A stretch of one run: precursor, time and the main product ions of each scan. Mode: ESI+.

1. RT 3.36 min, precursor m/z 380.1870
top (> 60 %): 266.1850
mid (5–25 %): 86.0655,123.0275,127.0436,177.0648,209.1037,258.1232
low (≤ 5 %): 74.0673,158.0241,202.0781,213.1246,253.0587,321.0510,329.1416

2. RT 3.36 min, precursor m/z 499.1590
top (> 60 %): 139.0932,163.0405,287.0614,306.1518,314.0894,481.1702,482.1740
high (25–60 %): 196.1112,210.1606,245.0561,323.1576,391.0634,401.2394,417.9148

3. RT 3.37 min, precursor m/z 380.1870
top (> 60 %): 266.1869
high (25–60 %): 266.1759
mid (5–25 %): 93.0773,120.0769,156.0657,265.0996,267.1848,267.1965,283.1369,285.0948,286.1382,292.1132,299.1282,363.0632

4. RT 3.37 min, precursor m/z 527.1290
top (> 60 %): 347.0917
high (25–60 %): 285.1319
mid (5–25 %): 136.0676,265.0073,267.1340,283.0152,283.0277,335.1682,347.0749,348.1024,365.0895,375.0524,455.7240,512.2930

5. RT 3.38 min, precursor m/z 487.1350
top (> 60 %): 153.0899
high (25–60 %): 171.1041,245.1430,307.0933
mid (5–25 %): 126.1021,155.0092,203.1449,207.0806,211.1442,227.1330,245.1314,317.0678,436.2451,441.1206

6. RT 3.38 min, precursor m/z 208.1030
top (> 60 %): 84.9604,151.0645
mid (5–25 %): 81.0699,106.0685,107.0717,152.0638,152.0709
low (≤ 5 %): 109.0654,112.1155,120.0928,134.0590,136.9937,137.0564,175.0276

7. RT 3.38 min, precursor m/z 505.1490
top (> 60 %): 245.1380
high (25–60 %): 153.0920,227.1328
mid (5–25 %): 125.1013,171.0971,171.1041,202.0800,219.1016,246.1400,307.0981,317.1747,329.1234,373.2284,488.2441

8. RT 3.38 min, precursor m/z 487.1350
top (> 60 %): 153.0932,245.1420
high (25–60 %): 307.0905
mid (5–25 %): 97.0999,125.0962,127.0438,154.0918,155.0106,155.0194,171.1055,227.1333,235.9357,300.0681,471.2458

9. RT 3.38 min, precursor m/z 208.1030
top (> 60 %): 84.9606,151.0630
mid (5–25 %): 91.0580,109.0397,152.0674
low (≤ 5 %): 81.0741,106.0718,107.0678,109.0761,120.9532,137.0669,145.1063,150.0373,181.0913

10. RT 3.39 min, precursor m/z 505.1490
top (> 60 %): 245.1412
mid (5–25 %): 97.1021,153.0922,173.0914,219.0966,227.1277,243.0273,246.1376,261.0398,288.9517,335.2083,360.1635,443.1504,481.2234

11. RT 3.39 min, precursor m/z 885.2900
top (> 60 %): 885.2892
mid (5–25 %): 163.0617,545.1979,561.1951,617.0507,677.2075,677.2550,705.1213,707.2228,721.2281,722.2256,868.2097
low (≤ 5 %): 454.1816,645.0119

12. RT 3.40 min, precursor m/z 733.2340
top (> 60 %): 409.1121
high (25–60 %): 347.1209
mid (5–25 %): 348.1231,410.1148
low (≤ 5 %): 347.1001,359.0854,381.1184,478.1408,516.1448,517.1760,567.6453,601.2971

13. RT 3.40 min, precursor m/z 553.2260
top (> 60 %): 187.0765,337.1309,479.9875,491.2414
high (25–60 %): 147.0786,167.1172,251.1054,274.1234,307.1488,335.1795,393.1723,430.0020,449.1656,471.8393

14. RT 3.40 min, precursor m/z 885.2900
top (> 60 %): 885.2980
high (25–60 %): 721.2142
mid (5–25 %): 431.0979,480.1680,610.1564,692.7122,721.2401,722.2179,722.2393,737.7443
low (≤ 5 %): 470.8768,679.2241,823.2307,838.3416

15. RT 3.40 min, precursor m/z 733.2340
top (> 60 %): 347.1276,409.1068
mid (5–25 %): 410.1182,410.1332,605.8669,725.2395,733.2386
low (≤ 5 %): 205.0789,217.1187,377.6818,588.2926,590.3374,689.2288,715.2824

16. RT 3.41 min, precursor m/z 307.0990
top (> 60 %): 191.0804,191.0888
mid (5–25 %): 70.0420,99.0414,118.0640,123.0819,147.0934,166.0486,175.0777,192.0818,279.1169,289.0756,290.1760,291.1801

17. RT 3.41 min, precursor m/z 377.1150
top (> 60 %): 243.0880
mid (5–25 %): 164.1063,172.0978,200.1280,200.1439,244.0928,244.1047,257.0206,319.1275,319.1410,323.2037,360.0711
low (≤ 5 %): 160.0584,172.0912

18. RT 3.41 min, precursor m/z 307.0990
top (> 60 %): 191.0818
mid (5–25 %): 147.0892,164.0791,173.0732,175.0892,192.0809,192.0968,216.0998
low (≤ 5 %): 118.0713,173.0633,174.0159,180.0773,200.0292,220.0315

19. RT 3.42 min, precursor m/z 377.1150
top (> 60 %): 243.0898
mid (5–25 %): 116.0716,164.1043,244.0904,319.1400,323.1985
low (≤ 5 %): 172.0986,277.1909,296.1131,296.1432,318.9951,323.1840,332.0084,359.1638

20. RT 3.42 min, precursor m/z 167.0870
top (> 60 %): 84.9577,84.9619
mid (5–25 %): 65.0385,94.0237,110.0541,119.0511,127.0502,140.0466,140.1274
low (≤ 5 %): 97.0393,107.0573,108.9593

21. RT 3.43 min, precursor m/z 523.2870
top (> 60 %): 411.0264
high (25–60 %): 185.1271,218.0457,230.0577,261.1711,345.1817,355.1741,379.1042,406.1847,407.2079,437.0085,460.1930,506.1335,506.2443

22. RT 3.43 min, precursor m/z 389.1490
top (> 60 %): 216.0526,227.1601,228.0105,230.1502,261.1412,303.0634,315.1236,347.1248,348.1265,349.1342,372.1501
high (25–60 %): 199.0574,209.1252,300.1016

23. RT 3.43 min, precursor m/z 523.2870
top (> 60 %): 156.0690,202.0791,469.2334
high (25–60 %): 104.1104,155.0432,202.0669,275.0954,296.2086,341.2041,361.1623,373.1808,393.1793,474.0499,505.2448

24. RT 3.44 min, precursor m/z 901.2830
top (> 60 %): 901.2805
high (25–60 %): 721.2184
mid (5–25 %): 677.2352,677.2634
low (≤ 5 %): 393.0033,563.1595,563.9766,577.1726,577.1983,577.2241,578.2532,738.1859,739.7432,769.2381

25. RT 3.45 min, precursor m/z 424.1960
top (> 60 %): 394.2244
high (25–60 %): 154.1334,156.0585,191.0822,265.7285,290.0058,299.0825,305.2250,317.0179,317.0292,323.2140,324.0696,378.2505,394.2400

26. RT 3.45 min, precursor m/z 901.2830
top (> 60 %): 901.2731
high (25–60 %): 678.2491,721.2163
mid (5–25 %): 219.1420,509.1836,519.2332,577.1250,577.1949,674.2385,689.0754,722.2405,737.2017,739.8375,762.6922

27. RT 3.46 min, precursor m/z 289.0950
top (> 60 %): 69.0349,79.0572,81.0352,112.1134,127.0457,132.0776,142.0248,147.0985,164.1237,168.0713,173.0404
high (25–60 %): 95.0483,141.0327,191.0932

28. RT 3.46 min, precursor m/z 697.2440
top (> 60 %): 347.1164,373.1193,486.2806,606.1721
high (25–60 %): 205.0995,278.0753,287.0563,301.1131,434.0615,474.1709,481.1471,572.2570,651.6185,653.2459

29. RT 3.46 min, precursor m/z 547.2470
top (> 60 %): 223.1447,347.1241
high (25–60 %): 295.0586,547.2510
mid (5–25 %): 116.0667,127.0417,137.0605,278.1176,295.0693,330.8282,386.0544,409.2173,445.1274,509.1472

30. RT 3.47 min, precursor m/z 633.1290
top (> 60 %): 471.0934
mid (5–25 %): 229.0910,309.0328,339.1023,406.1877,451.1870,472.0866,472.1154,542.1707,545.1244,555.1290,602.1889,615.2609,624.8729

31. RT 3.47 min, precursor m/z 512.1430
top (> 60 %): 386.1453,387.0986
high (25–60 %): 387.1489
mid (5–25 %): 241.1544,325.1178,331.0079,349.1901,369.0667,380.6573,389.4356,395.1008,401.2845,450.2333,456.0639

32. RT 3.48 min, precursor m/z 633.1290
top (> 60 %): 471.0930
mid (5–25 %): 157.0153,183.0400,185.0426,202.0940,309.0411,363.2000,364.1654,371.2272,429.2412,464.1255,471.2786,472.0874,500.2206

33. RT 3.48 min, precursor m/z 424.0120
top (> 60 %): 366.0409,394.2313
high (25–60 %): 262.0313
mid (5–25 %): 156.0675,198.9926,208.1869,211.0437,236.1539,262.1161,271.1161,277.1502,340.1833,394.2523,395.2289

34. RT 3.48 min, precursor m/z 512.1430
top (> 60 %): 386.1484
mid (5–25 %): 140.0665,141.0757,184.0596,314.0718,314.1433,387.0815,387.0955,387.1407,398.2299,403.1329,448.1497,494.2190,494.2604

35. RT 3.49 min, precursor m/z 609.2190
top (> 60 %): 287.0588
mid (5–25 %): 307.1019,377.9350,448.1217,483.0762,563.3022
low (≤ 5 %): 184.0762,352.1492,507.9551,520.7199,522.0583,539.0840,543.1177,591.2779

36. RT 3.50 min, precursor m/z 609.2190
top (> 60 %): 287.0593
high (25–60 %): 287.0470
mid (5–25 %): 127.0434,243.1527,410.1950,551.2628,566.2427,591.1629
low (≤ 5 %): 109.0334,302.1650,334.1971,391.0784,434.2178,512.1455

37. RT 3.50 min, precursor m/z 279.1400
top (> 60 %): 201.0470
high (25–60 %): 120.0804
mid (5–25 %): 86.0976,120.0897,173.0521,202.0529
low (≤ 5 %): 93.0671,103.0494,154.0792,181.0579

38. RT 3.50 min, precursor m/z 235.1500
top (> 60 %): 86.0961
high (25–60 %): 86.1010
mid (5–25 %): 104.9614,105.0397,108.0865,109.0631,115.0523,136.0414,151.1201,153.0210,153.1042,191.0624,205.1064,207.1156

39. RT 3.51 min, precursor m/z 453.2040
top (> 60 %): 325.0074
high (25–60 %): 154.0702,187.1133,211.1171,251.1894,268.1290,275.0338,277.0472,291.1758,341.0692,359.1368,392.2285,398.2292,417.1807

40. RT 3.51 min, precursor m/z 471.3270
top (> 60 %): 184.0710,385.6744,436.1677
high (25–60 %): 86.1006,128.0680,133.0659,212.0995,279.1252,396.1727,435.3256,436.2292,453.1876,454.1653,454.3564

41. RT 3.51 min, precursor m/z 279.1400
top (> 60 %): 201.0460
high (25–60 %): 120.0815
mid (5–25 %): 201.0571,202.0477
low (≤ 5 %): 86.0986,149.0294

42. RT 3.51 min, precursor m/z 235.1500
top (> 60 %): 86.0976
high (25–60 %): 86.1052
mid (5–25 %): 58.0668,107.0446,115.0486,115.0564,116.0637,147.0844,153.1152,161.0921,175.1151,179.9996,190.1569,190.1633

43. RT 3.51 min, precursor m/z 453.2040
top (> 60 %): 245.0588,292.1164,331.1477,435.2180,436.2164
high (25–60 %): 115.0914,138.0619,157.0845,176.1208,202.1359,205.0839,242.0846,274.1621,324.1809

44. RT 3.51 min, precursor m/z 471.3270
top (> 60 %): 184.0833,309.0887,312.1045
high (25–60 %): 112.1142,176.0786,212.0975,299.1176,323.1389,326.2755,367.2419,436.1590,453.2416,453.3380,454.3524

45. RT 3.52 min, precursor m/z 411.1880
top (> 60 %): 87.0422,156.0625,184.0657,197.1271,213.1251,217.1416,220.0956,248.0076,293.1251,382.2757,393.1933,394.2038
high (25–60 %): 247.0116,295.1729

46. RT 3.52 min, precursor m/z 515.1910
top (> 60 %): 146.0591
high (25–60 %): 146.0673,247.1041
mid (5–25 %): 147.0575,161.0945,182.0828,219.1160,315.1377,334.1522,374.8605,410.9591,428.9383,445.6571,456.2305

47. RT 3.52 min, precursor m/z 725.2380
top (> 60 %): 725.2326
mid (5–25 %): 204.0992,259.0806,277.1259,403.1322,437.0996,474.2224,489.1410,499.0664,508.1584,508.3358,679.1878,681.1454,716.3405

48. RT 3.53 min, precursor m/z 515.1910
top (> 60 %): 146.0638
mid (5–25 %): 113.0320,129.1035,143.0862,144.0272,147.0658,155.0446,161.1024,247.1132,277.1658,357.0403,380.0865,470.2291,497.2076

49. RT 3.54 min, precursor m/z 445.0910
top (> 60 %): 295.0608
high (25–60 %): 325.0702
mid (5–25 %): 230.1355,233.0628,243.1219,255.0293,296.0714,321.0737,325.0913,335.0872,335.1013,349.0725,350.0776,361.0711

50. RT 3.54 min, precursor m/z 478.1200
top (> 60 %): 287.0487,287.0640
high (25–60 %): 176.0663,208.0707,220.0616,220.0701,220.0794,261.1324,287.0750,288.0604,352.1001,385.0158,461.2078,478.1179

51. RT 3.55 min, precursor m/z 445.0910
top (> 60 %): 295.0583
high (25–60 %): 295.0725
mid (5–25 %): 296.0556,296.0695,296.0819,321.0733,322.0840,325.0781,335.0968,349.0751,391.0788
low (≤ 5 %): 173.0902,182.1020,373.0669

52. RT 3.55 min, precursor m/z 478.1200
top (> 60 %): 287.0613
high (25–60 %): 179.0672,297.1844,352.1051,461.2041
mid (5–25 %): 110.0630,201.0144,207.0618,212.0300,251.1508,288.1766,330.1215,371.0079,431.0903

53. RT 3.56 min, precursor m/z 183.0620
top (> 60 %): 97.9705,115.0546
high (25–60 %): 116.0582,168.0678
mid (5–25 %): 85.0319,97.9626,107.0451,129.0749,142.0641,145.0654,156.0844,156.0945,167.0625,168.0763

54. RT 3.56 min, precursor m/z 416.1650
top (> 60 %): 254.1445,303.1075
high (25–60 %): 145.1061,203.0582,205.1030,398.1374
mid (5–25 %): 86.1042,114.0875,131.0922,141.0529,149.1107,234.1504,313.0995,335.0992

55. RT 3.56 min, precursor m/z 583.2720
top (> 60 %): 375.1960,401.1294,531.1291
high (25–60 %): 266.1996,271.1697,279.1388,351.9392,354.2566,366.0922,410.2050,456.0911,490.0864,537.1201,566.3097

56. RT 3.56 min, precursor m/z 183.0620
top (> 60 %): 115.0544
high (25–60 %): 97.9713
mid (5–25 %): 55.9385,83.0856,97.9768,100.9310,123.0792,124.0776,124.8971,124.9995,129.0610,166.1288,168.0693,168.0769

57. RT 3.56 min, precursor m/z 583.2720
top (> 60 %): 212.1220,323.1639,371.0331,450.1874,521.1385,565.2491
high (25–60 %): 202.1318,260.0793,370.2454,385.0987,524.2497,534.1288,541.1553,566.2474

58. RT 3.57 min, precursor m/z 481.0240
top (> 60 %): 262.9562
high (25–60 %): 219.1001,262.9679
mid (5–25 %): 90.0553,130.0542,131.0557,156.0612,202.0708
low (≤ 5 %): 90.0601,173.1023,232.0799,263.9749,324.0154,377.1219

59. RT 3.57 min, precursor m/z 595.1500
top (> 60 %): 433.1153
high (25–60 %): 415.1066,434.1165
mid (5–25 %): 288.0465,304.0617,313.0824,338.0647,367.0890,376.1409,397.0941,397.1112,416.1182,489.2437,577.3228

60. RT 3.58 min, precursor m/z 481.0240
top (> 60 %): 262.9564
high (25–60 %): 219.1030
mid (5–25 %): 90.0566,130.0505,137.0608,156.0602,156.0689,202.0717,219.0937,263.9533
low (≤ 5 %): 128.0718,142.0753,319.0815,365.1805

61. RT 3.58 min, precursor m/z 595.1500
top (> 60 %): 433.1180
high (25–60 %): 415.1074
mid (5–25 %): 271.0683,277.1253,287.0697,290.0874,313.0719,367.0968,397.0969,405.1891,414.1876,434.1172,568.7131,577.1729

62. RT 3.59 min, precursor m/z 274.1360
top (> 60 %): 114.0567
mid (5–25 %): 70.0697,86.0632,86.0673,100.1178,107.0485,119.0862,130.0850,142.0494,155.1100,177.0931,185.0610,204.0478,259.0977

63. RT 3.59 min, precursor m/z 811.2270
top (> 60 %): 811.2271
mid (5–25 %): 389.0732,518.2890,521.1070,685.1801,685.2068
low (≤ 5 %): 433.1654,481.1553,523.1600,627.2875,747.8433,764.7921,793.1403,801.8320

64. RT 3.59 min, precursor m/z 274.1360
top (> 60 %): 114.0552
mid (5–25 %): 86.0606,96.0968,107.0576,112.0771,114.0640,122.0887,127.0258,142.0442,146.0499,151.0845,158.9913,175.0598,192.1085

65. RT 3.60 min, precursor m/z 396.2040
top (> 60 %): 379.2103
high (25–60 %): 133.1128,184.0851,233.1243,267.2032,353.2187
mid (5–25 %): 111.0456,176.1179,206.0216,208.0634,251.1378,282.2252,287.1629,325.0127

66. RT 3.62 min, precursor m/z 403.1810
top (> 60 %): 250.1449
mid (5–25 %): 134.0938,149.0991,156.0652,202.0642,202.0713,202.1470,215.0633,215.0763,222.1464,241.0551,251.1440,300.0696,360.1121

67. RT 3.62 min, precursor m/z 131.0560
top (> 60 %): 91.0539,115.0554
mid (5–25 %): 69.9934,77.0391,79.0546,92.0557,116.0575,116.0642,117.0635,127.0539,128.0561,128.0662

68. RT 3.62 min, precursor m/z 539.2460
top (> 60 %): 205.0984
high (25–60 %): 302.1295,357.1152
mid (5–25 %): 136.0788,170.1090,309.1522,345.1115,426.1809,427.1473,432.1846,444.2040,454.2120,476.1780,522.2377

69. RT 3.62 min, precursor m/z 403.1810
top (> 60 %): 250.1478
mid (5–25 %): 89.0645,156.0670,156.0798,202.0760,205.1005,215.0607,251.1425,251.1549,251.1655,279.8915,302.0602,330.0916,403.1819

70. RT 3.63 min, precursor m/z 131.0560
top (> 60 %): 91.0518,91.0572,115.0551
high (25–60 %): 116.0603,128.0636
mid (5–25 %): 65.0351,77.0397,91.0642,103.0539,104.0519,112.9237,116.0727,127.0578,129.0696

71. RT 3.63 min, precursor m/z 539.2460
top (> 60 %): 205.0918,213.1376,290.1198
high (25–60 %): 108.0473,168.0359,205.1034,251.0653,312.1366,357.1208,410.2401,429.1614,451.1628,496.3395,523.1600

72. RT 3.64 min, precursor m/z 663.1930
top (> 60 %): 391.0884,427.0984
high (25–60 %): 349.0646,379.0826,409.0857,445.1149
mid (5–25 %): 295.0657,349.0767,373.6532,409.1024,410.0953,428.1168,544.1426,598.1547

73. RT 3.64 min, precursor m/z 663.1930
top (> 60 %): 295.0634,379.0786
high (25–60 %): 349.0694,391.0763,409.0873,409.1084,427.0962,427.1126,445.1168
mid (5–25 %): 325.0843,427.1245,446.1133,502.1203,663.2015

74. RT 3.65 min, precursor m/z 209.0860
top (> 60 %): 91.0565,105.0698,131.0853
high (25–60 %): 77.0383,79.0552,93.0705,107.0538,107.0850,121.0642,129.0726,145.1031,149.0984
mid (5–25 %): 117.0726,121.1083

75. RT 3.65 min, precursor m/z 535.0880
top (> 60 %): 287.0574,506.3338
mid (5–25 %): 127.0329,156.0615,156.0692,186.0459,232.1022,270.1206,334.1916,345.1565,348.1393,374.1721,443.2021,518.1450

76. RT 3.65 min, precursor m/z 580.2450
top (> 60 %): 409.1759
mid (5–25 %): 410.1039,410.1896,447.1244,486.2445,537.3212,571.8072
low (≤ 5 %): 140.0771,143.1163,220.0965,339.0962,418.0624,519.2244,535.3141

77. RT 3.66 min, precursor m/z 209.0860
top (> 60 %): 91.0544,131.0853
high (25–60 %): 77.0387,79.0573,91.0611,93.0671,93.0726,105.0740,107.0885,149.0962
mid (5–25 %): 97.0647,107.0537,121.0648,145.1017

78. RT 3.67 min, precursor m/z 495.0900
top (> 60 %): 451.1239
high (25–60 %): 247.0562,409.1118
mid (5–25 %): 146.0839,156.0684,213.0981,257.9943,271.0474,294.1602,333.1419,340.1820,365.1653,419.0948,452.1259

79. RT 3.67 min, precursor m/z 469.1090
top (> 60 %): 343.1028
mid (5–25 %): 113.0675,199.0540,199.0666,202.0868,207.0653,250.1642,269.0482,306.1432,321.1550,342.0913,361.1338,370.1630,425.2062

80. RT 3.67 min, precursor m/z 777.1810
top (> 60 %): 777.1876
mid (5–25 %): 615.1285
low (≤ 5 %): 180.1369,209.0433,358.1809,426.2407,446.2437,454.0840,472.1063,541.1789,583.1932,731.1879,755.2604,768.3066

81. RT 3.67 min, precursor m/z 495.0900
top (> 60 %): 247.0603,451.1205
mid (5–25 %): 114.0993,175.0441,176.0790,227.0529,232.1521,251.2430,271.0443,284.1462,307.0423,400.0785,409.1132,410.1293

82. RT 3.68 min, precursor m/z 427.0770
top (> 60 %): 295.0592
high (25–60 %): 349.0695,391.0812
mid (5–25 %): 184.0740,284.1429,295.0786,296.0599,321.0731,322.0885,349.0815,350.0805,361.0810,361.1322,409.0959

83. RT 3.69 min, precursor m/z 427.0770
top (> 60 %): 295.0597,295.0728
high (25–60 %): 296.0696,349.0740,392.0878
mid (5–25 %): 184.0709,196.1773,296.0818,307.0703,309.0818,335.0893,336.1023,359.1111,373.0721

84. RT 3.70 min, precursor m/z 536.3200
top (> 60 %): 506.3320
mid (5–25 %): 164.1130,506.3652,507.3362,536.3169
low (≤ 5 %): 84.0474,104.1148,176.0725,240.1786,241.1108,335.2074,394.2331,464.2559,477.1875

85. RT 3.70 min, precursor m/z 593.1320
top (> 60 %): 287.0562
mid (5–25 %): 127.0388,288.0578
low (≤ 5 %): 145.0523,187.0606

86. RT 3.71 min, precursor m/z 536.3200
top (> 60 %): 506.3376
mid (5–25 %): 167.0599,208.0669,426.1199,507.3153,507.3352
low (≤ 5 %): 158.0845,202.0714,203.0784,325.0735,335.0956,345.0110,441.1027,473.2567

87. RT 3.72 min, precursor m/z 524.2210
top (> 60 %): 325.1027,328.1335,427.2174,507.2171
high (25–60 %): 86.0972,177.0387,261.1362,347.1182,411.1843,418.1651,425.1266,437.9433,506.2195,514.1893

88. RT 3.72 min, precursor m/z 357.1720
top (> 60 %): 219.1486
high (25–60 %): 219.1582,237.1671,265.1555,269.0948,276.1395,283.1637,339.2004
mid (5–25 %): 88.0463,127.0522,207.0759,237.1556,270.0653,322.1720

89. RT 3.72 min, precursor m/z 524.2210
top (> 60 %): 145.0656,214.1285,281.1139,362.2069,380.2226,463.1936
high (25–60 %): 154.0643,289.1605,379.2374,393.1504,414.3078,461.2457,494.2950,507.2452

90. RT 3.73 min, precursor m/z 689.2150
top (> 60 %): 219.1511,465.1296,563.2297,565.1042
high (25–60 %): 230.1384,390.0889,401.0678,411.1669,451.0328,456.0665,477.2526,536.9898,563.2047,672.1055

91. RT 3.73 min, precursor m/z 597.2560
top (> 60 %): 451.1373,533.3126
high (25–60 %): 201.1405,242.1435,302.1186,308.1087,311.1397,318.2201,414.1888,451.1055,513.1658,539.2827,579.2507,590.0331

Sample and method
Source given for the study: cover crops
Preparation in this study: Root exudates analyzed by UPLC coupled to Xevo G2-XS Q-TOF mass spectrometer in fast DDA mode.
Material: root exudate
Title: CoverCrop RootExudates LCMS/MS DDA
Keywords: cover crops
MassIVE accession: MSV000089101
